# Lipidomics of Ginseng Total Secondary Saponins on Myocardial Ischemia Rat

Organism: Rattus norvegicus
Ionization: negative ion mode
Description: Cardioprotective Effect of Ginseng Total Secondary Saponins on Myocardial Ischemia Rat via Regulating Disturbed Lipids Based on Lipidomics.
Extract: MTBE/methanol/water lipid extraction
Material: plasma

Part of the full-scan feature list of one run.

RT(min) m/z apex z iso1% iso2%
12.75 716.744 1.2e4 2 59 -
12.75 716.818 1.0e4 3 66 -
12.75 716.830 9.7e3 3 74 -
12.75 716.868 9.7e3 3 77 -
12.75 716.886 7.7e3 3 90 -
12.75 717.120 7.5e3 3 187 -
12.75 716.181 7.1e3 - - -
12.75 716.137 7.1e3 - - -
12.75 717.104 6.4e3 3 178 -
12.75 716.936 6.3e3 3 137 -
12.75 717.185 6.1e3 2 92 -
12.75 717.086 5.9e3 3 203 -
12.75 716.124 5.6e3 - - -
12.75 716.142 5.3e3 - - -
12.75 716.106 4.7e3 - - -
12.75 715.928 2.9e3 - - -
12.77 716.781 1.5e4 2 45 -
12.77 716.762 1.5e4 2 56 -
12.77 716.805 1.2e4 3 68 -
12.77 716.768 1.1e4 2 77 -
12.77 716.861 1.1e4 3 68 -
12.77 716.285 1.1e4 2 117 -
12.77 716.873 1.1e4 3 71 -
12.77 716.266 1.1e4 2 101 -
12.77 716.824 1.0e4 3 69 -
12.77 716.279 1.0e4 2 101 -
12.77 716.930 1.0e4 3 84 -
12.77 716.892 1.0e4 3 74 -
12.77 716.812 1.0e4 3 69 -
12.77 716.849 9.9e3 3 80 -
12.77 716.241 9.9e3 2 140 -
12.77 716.842 9.7e3 3 90 -
12.77 716.960 9.6e3 3 71 -
12.77 716.254 9.6e3 2 132 -
12.77 716.855 9.5e3 3 65 -
12.77 716.248 9.3e3 2 136 -
12.77 716.272 9.1e3 2 117 -
12.77 716.161 9.0e3 1 68 -
12.77 716.205 8.8e3 1 60 -
12.77 716.229 8.8e3 1 70 -
12.77 716.880 8.4e3 3 83 -
12.77 716.836 8.3e3 3 105 -
12.77 716.973 8.0e3 3 97 -
12.77 716.917 7.9e3 3 81 -
12.77 716.942 7.9e3 3 110 -
12.77 716.905 7.8e3 3 94 -
12.77 716.924 7.8e3 3 104 -
12.77 716.149 7.3e3 - - -
12.77 717.091 7.1e3 3 164 -
12.77 716.083 7.1e3 - - -
12.77 716.074 6.8e3 - - -
12.77 717.110 6.7e3 3 171 -
12.77 716.119 6.6e3 - - -
12.77 716.099 6.6e3 - - -
12.77 717.032 6.3e3 3 171 -
12.77 715.518 5.9e3 3 68 -
12.77 715.813 5.6e3 3 139 -
12.77 715.844 5.4e3 3 172 -
12.77 715.731 5.2e3 3 125 -
12.77 717.126 5.1e3 - - -
12.77 715.572 4.9e3 3 71 -
12.77 715.582 4.8e3 3 111 -
12.77 715.338 4.7e3 3 95 -
12.77 715.834 4.6e3 3 196 -
12.77 716.031 3.5e3 - - -
12.77 715.323 2.9e3 - - -
12.78 716.898 9.2e3 3 67 -
12.78 716.979 6.6e3 3 130 -
12.78 716.131 6.0e3 - - -
12.78 717.822 5.1e3 - - -
12.78 715.625 5.0e3 3 132 -
12.78 715.971 4.6e3 - - -
12.78 715.884 4.5e3 3 178 -
12.78 715.770 4.4e3 3 124 -
12.78 715.753 3.9e3 3 151 -
12.78 715.976 3.8e3 - - -
12.80 715.866 4.1e3 3 206 -
12.80 715.700 3.7e3 3 152 -
12.80 715.645 3.6e3 3 133 -
12.80 715.719 3.5e3 3 145 -
12.81 838.598 1.3e4 1 41 -
12.81 715.988 5.6e3 - - -
12.81 762.567 4.6e3 - - -
12.81 716.008 4.3e3 - - -
12.83 841.645 1.5e4 - - -
12.83 818.592 1.3e4 - - -
12.83 752.501 5.5e3 - - -
12.83 715.795 5.3e3 - - -
12.83 715.995 4.6e3 - - -
12.84 801.541 1.4e4 - - -
12.84 778.576 1.2e4 1 70 -
12.84 814.597 1.1e4 - - -
12.84 774.483 9.2e3 - - -
12.84 768.556 8.9e3 - - -
12.86 852.499 8.4e3 - - -
12.88 870.624 1.1e4 - - -
12.88 741.497 1.0e4 - - -
12.88 776.481 4.4e3 - - -
12.89 700.529 8.4e3 - - -
12.91 438.608 1.1e4 - - -
12.91 830.684 4.5e3 - - -
12.91 856.428 2.8e3 3 187 -
12.92 749.525 1.3e4 - - -
12.92 833.591 1.3e4 - - -
12.92 926.612 1.2e4 1 43 -
12.92 894.673 1.1e4 1 62 -
12.92 856.702 9.9e3 - - -
12.92 855.864 6.1e3 - - -
12.92 856.800 5.7e3 - - -
12.92 856.517 4.9e3 - - -
12.92 855.915 4.6e3 - - -
12.92 856.451 3.6e3 3 121 -
12.94 429.311 9.0e3 - - -
12.94 848.631 8.8e3 - - -
12.94 856.693 7.9e3 - - -
12.94 875.613 7.8e3 - - -
12.94 830.628 6.5e3 - - -
12.94 855.450 6.3e3 3 119 -
12.94 856.772 5.5e3 - - -
12.94 855.383 5.3e3 2 104 -
12.94 856.532 5.1e3 - - -
12.94 855.883 4.8e3 - - -
12.94 824.574 4.4e3 - - -
12.94 855.904 4.1e3 - - -
12.94 855.334 3.9e3 2 164 -
12.94 829.702 3.7e3 - - -
12.96 939.623 1.4e4 - - -
12.96 913.620 1.4e4 - - -
12.96 892.644 1.1e4 - - -
12.96 855.415 5.9e3 3 162 -
12.96 719.488 5.7e3 - - -
12.96 855.987 4.6e3 - - -
12.96 857.202 3.9e3 - - -
12.96 855.312 3.4e3 - - -
12.96 856.953 3.0e3 - - -
12.97 991.636 1.4e4 - - -
12.97 803.564 1.2e4 - - -
12.97 819.616 9.5e3 - - -
12.97 848.595 4.1e3 - - -
12.99 881.677 9.5e3 - - -
12.99 764.561 4.2e3 - - -
12.99 871.561 2.8e3 - - -
13.01 826.642 1.1e4 1 59 -
13.01 800.626 8.9e3 - - -
13.02 610.373 9.1e3 - - -
13.02 737.558 8.9e3 1 64 -
13.02 886.647 6.0e3 - - -
13.02 770.572 4.5e3 - - -
13.02 800.486 4.2e3 - - -
13.02 950.675 4.0e3 - - -
13.02 688.588 2.8e3 - - -
13.04 878.592 8.5e3 1 54 -
13.04 943.675 5.6e3 - - -
13.04 775.486 3.1e3 - - -
13.04 742.499 2.7e3 - - -
13.04 791.491 2.6e3 - - -
13.04 871.579 1.7e3 - - -
13.06 805.595 1.4e4 - - -
13.06 885.550 8.7e3 1 67 -
13.06 849.671 7.1e3 - - -
13.06 816.613 6.9e3 1 63 -
13.06 828.502 4.1e3 - - -
13.06 816.509 3.6e3 - - -
13.06 609.558 3.6e3 - - -
13.06 828.580 3.4e3 - - -
13.06 910.616 2.9e3 - - -
13.06 866.665 2.7e3 - - -
13.06 836.532 2.6e3 - - -
13.06 717.476 1.7e3 - - -
13.07 888.679 1.3e4 1 49 -
13.07 885.630 1.1e4 1 45 -
13.07 667.142 5.0e3 - - -
13.07 673.482 4.7e3 - - -
13.07 843.768 1.9e3 - - -
13.09 818.629 1.5e4 1 45 -
13.09 848.579 5.5e3 - - -
13.09 898.655 4.5e3 - - -
13.09 851.562 3.8e3 - - -
13.09 936.634 3.7e3 - - -
13.09 899.583 3.0e3 - - -
13.09 716.671 1.6e3 - - -
13.11 901.619 1.4e4 1 53 -
13.11 979.636 1.3e4 1 37 -
13.11 803.564 9.4e3 - - -
13.11 882.671 8.9e3 1 40 -
13.11 928.640 7.2e3 1 47 -
13.11 872.578 4.8e3 - - -
13.11 421.835 4.7e3 - - -
13.11 801.501 4.5e3 - - -
13.11 896.585 2.9e3 - - -
13.12 940.671 4.7e3 - - -
13.12 832.593 3.9e3 - - -
13.12 853.502 2.8e3 - - -
13.12 844.558 2.0e3 - - -
13.12 821.567 1.5e3 - - -
13.14 846.563 1.2e4 1 47 -
13.14 815.505 7.3e3 - - -
13.14 762.522 5.7e3 - - -
13.14 829.558 3.7e3 - - -
13.14 874.594 3.4e3 - - -
13.16 851.613 1.4e4 - - -
13.16 928.625 1.1e4 - - -
13.16 850.611 5.9e3 - - -
13.16 870.548 4.6e3 - - -
13.16 939.642 4.5e3 - - -
13.16 840.657 4.4e3 - - -
13.16 896.669 3.1e3 - - -
13.18 728.561 1.5e4 1 38 -
13.21 858.539 1.0e4 1 38 -
13.21 857.932 8.3e3 2 58 -
13.21 901.701 7.4e3 - - -
13.21 858.040 7.0e3 3 103 -
13.21 857.962 6.9e3 3 92 -
13.21 858.221 6.7e3 3 144 -
13.21 857.991 6.3e3 2 112 -
13.21 858.087 6.2e3 3 86 -
13.21 858.028 6.2e3 3 92 -
13.21 858.069 6.0e3 3 107 -
13.21 858.397 6.0e3 2 96 -
13.21 857.974 6.0e3 3 106 -
13.21 858.416 5.9e3 3 221 -
13.21 857.106 5.6e3 3 151 -
13.21 858.104 5.6e3 3 86 -
13.21 858.051 5.0e3 3 143 -
13.21 856.970 3.6e3 3 189 -
13.22 831.616 1.4e4 1 61 -
13.22 858.770 1.2e4 - - -
13.22 857.892 1.2e4 1 47 -
13.22 857.944 9.9e3 2 77 -
13.22 857.912 8.8e3 2 60 -
13.22 857.980 8.2e3 2 88 -
13.22 857.337 7.8e3 2 146 -
13.22 858.495 7.5e3 3 102 -
13.22 857.413 7.3e3 2 132 -
13.22 857.953 6.6e3 2 125 -
13.22 857.354 6.5e3 2 166 -
13.22 857.162 6.5e3 3 123 -
13.22 858.016 6.4e3 3 109 -
13.22 857.399 6.4e3 - - -
13.22 857.210 6.1e3 3 231 -
13.22 857.373 6.0e3 2 167 -
13.22 857.383 5.8e3 1 85 -
13.22 863.686 5.7e3 - - -
13.22 857.323 5.6e3 - - -
13.22 857.253 5.5e3 - - -
13.22 857.281 5.4e3 1 79 -
13.22 857.236 4.9e3 - - -
13.22 859.025 4.8e3 - - -
13.22 857.176 4.5e3 3 231 -
13.24 858.566 1.2e4 - - -
13.24 797.654 9.8e3 - - -
13.24 858.549 9.2e3 1 43 -
13.24 858.824 8.0e3 - - -
13.24 857.195 7.8e3 3 181 -
13.24 858.005 7.3e3 3 93 -
13.24 858.468 7.2e3 3 129 -
13.24 857.294 7.0e3 - - -
13.24 462.831 6.6e3 - - -
13.24 858.265 5.7e3 - - -
13.24 858.247 5.4e3 3 222 -
13.24 858.859 4.3e3 3 81 -
13.26 925.638 1.2e4 - - -
13.26 858.116 6.8e3 3 122 -
13.26 858.230 6.6e3 3 186 -
13.26 858.371 6.4e3 2 78 -
13.26 858.314 3.9e3 - - -
13.26 857.224 3.8e3 - - -
13.26 856.804 3.8e3 - - -
13.27 951.680 5.6e3 - - -
13.27 857.268 4.5e3 - - -
13.29 475.617 1.4e4 2 75 -
13.29 968.226 1.1e4 1 83 -
13.29 952.193 4.0e3 - - -
13.30 664.589 1.4e4 1 34 -
13.30 942.657 1.2e4 1 55 -
13.30 638.573 8.9e3 - - -
13.30 1002.679 8.5e3 - - -
13.30 822.635 8.2e3 - - -
13.30 862.689 4.8e3 - - -
13.30 968.638 2.9e3 - - -
13.32 896.644 1.0e4 1 46 -
13.32 769.624 9.4e3 1 52 -
13.32 922.661 6.9e3 - - -
13.32 707.595 6.2e3 - - -
13.32 844.643 5.3e3 - - -
13.34 923.664 6.7e3 1 85 -
13.34 1009.625 3.9e3 - - -
13.34 429.845 3.1e3 - - -
13.35 922.692 8.8e3 1 40 -
13.35 927.683 8.5e3 1 86 -
13.35 904.575 3.8e3 - - -
13.37 876.610 5.9e3 - - -
13.37 820.645 3.4e3 - - -
13.37 673.482 2.9e3 - - -
13.39 861.662 1.1e4 - - -
13.39 888.682 1.1e4 1 64 -
13.39 885.550 7.0e3 1 58 -
13.39 893.605 3.4e3 - - -
13.39 845.415 3.2e3 - - -
13.40 890.694 1.5e4 1 61 -
13.40 435.845 7.1e3 - - -
13.40 846.717 6.9e3 - - -
13.40 791.491 5.9e3 - - -
13.40 762.513 4.3e3 - - -
13.40 845.382 4.3e3 3 236 -
13.40 846.830 3.2e3 - - -
13.40 845.890 3.0e3 1 52 -
13.40 845.362 2.9e3 2 109 -
13.40 845.932 2.9e3 - - -
13.40 847.017 2.2e3 - - -
13.40 845.319 2.1e3 - - -
13.42 684.615 1.4e4 1 47 -
13.42 456.832 7.2e3 - - -
13.42 971.624 6.5e3 - - -
13.42 952.674 6.0e3 - - -
13.42 850.561 5.2e3 - - -
13.42 920.626 5.1e3 - - -
13.42 845.473 4.5e3 3 139 -
13.42 846.821 3.0e3 - - -
13.42 845.343 2.2e3 2 165 -
13.42 845.370 2.1e3 2 165 -
13.42 845.986 2.1e3 2 110 -
13.42 846.848 1.9e3 - - -
13.44 778.618 5.0e3 - - -
13.44 913.610 2.6e3 - - -
13.45 749.526 7.2e3 - - -
13.45 600.390 5.5e3 - - -
13.45 898.581 3.0e3 - - -
13.45 901.718 2.6e3 - - -
13.45 716.503 1.3e3 - - -
13.47 964.702 1.1e4 1 53 -
13.47 832.644 8.1e3 - - -
13.47 942.687 7.8e3 1 62 -
13.47 855.661 6.5e3 1 46 -
13.47 900.634 2.6e3 - - -
13.49 888.669 1.4e4 1 51 -
13.49 910.661 1.3e4 1 48 -
13.49 756.593 1.0e4 1 44 -
13.49 729.411 4.5e3 - - -
13.49 779.520 3.4e3 - - -
13.49 863.654 2.9e3 - - -
13.49 774.483 2.3e3 - - -
13.50 878.592 4.6e3 1 50 -
13.50 732.593 4.0e3 - - -
13.50 804.578 3.6e3 - - -
13.50 762.524 3.4e3 - - -
13.52 847.696 9.3e3 - - -
13.52 758.608 8.8e3 - - -
13.52 891.719 3.2e3 - - -
13.52 862.647 2.7e3 - - -
13.54 940.702 1.2e4 1 64 -
13.54 848.697 8.7e3 - - -
13.54 902.697 5.0e3 - - -
13.54 782.608 4.5e3 - - -
13.56 918.654 1.5e4 - - -
13.56 953.696 1.4e4 1 48 -
13.56 463.839 9.9e3 2 68 -
13.56 985.638 8.3e3 - - -
13.56 919.646 7.9e3 - - -
13.56 997.673 6.7e3 - - -
13.56 875.680 4.8e3 - - -
13.56 860.998 3.4e3 2 81 -
13.56 860.310 2.9e3 - - -
13.56 858.914 2.6e3 3 198 -
13.56 859.194 2.5e3 - - -
13.57 860.787 9.1e3 - - -
13.57 799.670 8.4e3 - - -
13.57 860.831 7.8e3 - - -
13.57 860.814 7.7e3 2 62 -
13.57 860.006 6.8e3 2 54 -
13.57 859.940 6.6e3 1 82 -
13.57 860.229 6.0e3 3 102 -
13.57 859.409 6.0e3 2 127 -
13.57 860.885 5.6e3 - - -
13.57 859.952 5.2e3 1 67 -
13.57 859.325 4.9e3 - - -
13.57 860.094 4.4e3 2 163 -
13.57 861.124 4.3e3 2 83 -
13.57 442.853 4.2e3 - - -
13.57 860.296 3.0e3 - - -
13.57 861.096 2.9e3 2 92 -
13.57 861.140 2.7e3 2 134 -
13.57 858.014 2.5e3 - - -
13.57 861.007 2.2e3 2 124 -
13.57 430.334 2.0e3 - - -
13.59 860.733 1.5e4 1 26 -
13.59 860.662 1.3e4 - - -
13.59 860.751 1.3e4 1 25 -
13.59 859.438 9.6e3 3 162 -
13.59 859.965 7.2e3 1 48 -
13.59 860.876 6.3e3 2 66 -
13.59 860.849 6.2e3 - - -
13.59 860.903 6.1e3 - - -
13.59 860.858 5.9e3 - - -
13.59 692.589 5.4e3 - - -
13.59 860.930 5.1e3 - - -
13.59 859.361 5.1e3 2 134 -
13.59 860.983 5.0e3 3 96 -
13.59 860.024 5.0e3 2 72 -
13.59 859.977 4.7e3 1 74 -
